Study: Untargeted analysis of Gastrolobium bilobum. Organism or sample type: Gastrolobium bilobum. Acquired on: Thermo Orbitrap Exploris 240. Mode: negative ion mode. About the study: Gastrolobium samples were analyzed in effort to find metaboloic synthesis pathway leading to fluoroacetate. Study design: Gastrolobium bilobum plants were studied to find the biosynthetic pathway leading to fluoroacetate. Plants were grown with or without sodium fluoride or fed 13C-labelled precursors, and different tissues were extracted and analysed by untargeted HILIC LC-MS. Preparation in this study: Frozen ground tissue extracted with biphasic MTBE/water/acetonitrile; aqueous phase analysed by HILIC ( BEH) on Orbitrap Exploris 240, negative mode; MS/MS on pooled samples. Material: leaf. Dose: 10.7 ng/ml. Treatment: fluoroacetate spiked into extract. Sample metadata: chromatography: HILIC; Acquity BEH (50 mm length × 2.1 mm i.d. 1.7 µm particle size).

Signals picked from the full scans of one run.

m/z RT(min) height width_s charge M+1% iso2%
130.936 0.15 4.9e4 1 - - -
129.936 0.16 3.9e5 1 - - -
335.891 0.16 2.7e5 1 1 16 -
586.374 0.16 2.5e5 1 - - -
180.973 0.16 1.8e5 1 - - -
572.432 0.16 1.4e5 1 1 40 -
331.933 0.16 9.7e4 1 - - -
281.950 0.16 7.4e4 1 - - -
385.873 0.16 6.7e4 1 - - -
683.172 0.16 6.0e4 1 - - -
145.942 0.16 5.4e4 3 - - -
58.606 0.16 5.0e4 1 - - -
129.976 0.16 4.7e5 1 - - -
543.442 0.16 2.6e5 1 1 50 -
285.909 0.16 2.0e5 3 - - -
218.963 0.16 1.4e5 1 - - -
177.903 0.16 1.3e5 2 - - -
172.958 0.16 1.3e5 1 - - -
223.909 0.16 1.3e5 1 - - -
601.361 0.16 1.0e5 1 - - -
239.903 0.16 9.6e4 3 - - -
681.296 0.16 8.4e4 1 1 34 -
461.116 0.16 8.1e4 1 - - -
509.299 0.16 6.5e4 1 - - -
225.897 0.16 5.4e4 1 - - -
347.181 0.16 5.3e4 1 - - -
145.931 0.16 5.1e4 2 - - -
489.396 0.16 2.6e5 1 1 39 -
553.289 0.16 2.2e5 1 1 36 -
545.299 0.16 2.2e5 1 1 41 -
339.233 0.16 1.6e5 1 - - -
599.381 0.16 1.6e5 1 1 29 -
467.252 0.16 1.4e5 1 1 27 -
291.160 0.16 1.0e5 1 - - -
646.382 0.16 6.8e4 1 - - -
276.161 0.16 6.7e4 1 - - -
313.078 0.16 6.6e4 1 - - -
635.367 0.16 6.1e4 1 - - -
147.927 0.16 5.6e4 1 - - -
532.365 0.16 5.0e4 1 - - -
116.928 0.16 5.5e5 1 - - -
171.947 0.16 2.2e5 1 - - -
273.891 0.16 2.2e5 1 - - -
191.056 0.16 2.1e5 1 - - -
630.387 0.16 1.3e5 1 - - -
220.147 0.16 1.3e5 1 - - -
602.369 0.16 1.3e5 1 - - -
195.906 0.16 1.1e5 2 - - -
619.372 0.16 9.8e4 1 - - -
236.953 0.16 8.5e4 1 - - -
523.279 0.16 7.9e4 1 - - -
479.374 0.16 7.5e4 1 - - -
306.110 0.16 7.3e4 1 - - -
315.938 0.16 7.1e4 1 - - -
525.295 0.16 7.0e4 1 - - -
363.200 0.16 6.2e4 1 - - -
241.049 0.16 5.8e4 1 - - -
307.119 0.16 5.6e4 1 - - -
439.289 0.16 5.3e4 1 - - -
194.906 0.17 5.9e5 2 - - -
495.370 0.17 2.2e5 1 - - -
68.996 0.17 1.6e5 5 - - -
168.989 0.17 9.3e4 10 - - -
87.009 0.17 9.0e4 2 - - -
417.272 0.17 8.3e4 1 - - -
391.181 0.17 8.0e4 1 - - -
231.917 0.17 7.3e4 3 - - -
315.893 0.17 7.3e4 2 - - -
398.201 0.17 6.5e4 1 - - -
547.315 0.17 6.1e4 1 - - -
186.934 0.17 5.7e4 3 - - -
359.084 0.17 5.0e4 1 - - -
299.919 0.17 5.2e5 2 1 12 -
564.344 0.17 2.7e5 1 1 33 -
346.177 0.17 2.4e5 1 - - -
189.932 0.17 1.6e5 2 - - -
98.956 0.17 1.6e5 1 - - -
277.908 0.17 1.6e5 1 - - -
98.939 0.17 1.3e5 3 - - -
432.333 0.17 1.3e5 1 - - -
148.054 0.17 1.2e5 1 - - -
338.161 0.17 1.1e5 1 - - -
63.044 0.17 1.1e5 1 - - -
191.020 0.17 1.0e5 3 - - -
57.976 0.17 9.4e4 2 - - -
117.929 0.17 9.3e4 1 - - -
540.271 0.17 9.1e4 1 - - -
219.950 0.17 8.4e4 1 - - -
237.092 0.17 8.1e4 1 - - -
263.165 0.17 8.1e4 1 - - -
148.050 0.17 7.5e4 1 - - -
157.931 0.17 7.1e4 3 - - -
189.041 0.17 6.7e4 2 - - -
395.190 0.17 5.9e4 1 - - -
385.182 0.17 5.2e4 1 - - -
561.294 0.17 5.0e4 1 - - -
117.019 0.17 4.3e5 3 - - -
382.333 0.17 4.3e5 1 - - -
580.339 0.17 3.3e5 1 1 31 -
101.934 0.17 3.0e5 3 - - -
